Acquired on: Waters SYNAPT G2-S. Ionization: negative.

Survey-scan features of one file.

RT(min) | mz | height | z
0.37 | 452.922 | 2.2e2 | -
0.43 | 237.907 | 3.4e2 | -
0.84 | 182.045 | 7.3e2 | -
0.90 | 247.839 | 1.0e3 | -
0.90 | 206.960 | 6.5e2 | -
0.90 | 446.899 | 5.9e2 | -
0.98 | 363.879 | 9.1e2 | -
0.98 | 152.895 | 8.4e2 | -
0.98 | 364.888 | 7.1e2 | -
0.98 | 292.958 | 6.4e2 | -
0.98 | 140.011 | 2.8e2 | -
0.98 | 151.887 | 2.7e2 | -
1.04 | 213.001 | 1.0e3 | -
1.04 | 370.907 | 9.0e2 | -
1.04 | 315.071 | 6.9e2 | -
1.04 | 296.962 | 6.7e2 | -
1.04 | 196.885 | 6.1e2 | -
1.04 | 342.907 | 5.5e2 | -
1.04 | 253.082 | 2.6e2 | -
1.10 | 408.999 | 9.5e2 | -
1.10 | 180.912 | 7.8e2 | -
1.10 | 141.019 | 7.7e2 | -
1.10 | 324.929 | 3.8e2 | -
1.18 | 101.941 | 3.6e2 | -
1.18 | 379.026 | 1.8e2 | -
1.18 | 334.103 | 1.8e2 | -
1.24 | 285.072 | 1.0e3 | -
1.24 | 218.049 | 5.9e2 | -
1.24 | 206.988 | 5.9e2 | -
1.31 | 232.976 | 8.4e2 | -
1.31 | 186.929 | 6.9e2 | -
1.31 | 329.048 | 5.9e2 | -
1.31 | 123.009 | 5.6e2 | -
1.31 | 169.012 | 5.0e2 | -
1.31 | 206.975 | 4.7e2 | -
1.37 | 216.032 | 9.6e2 | -
1.37 | 245.114 | 9.5e2 | -
1.37 | 267.096 | 8.0e2 | -
1.37 | 254.916 | 3.8e2 | -
1.37 | 314.940 | 3.6e2 | -
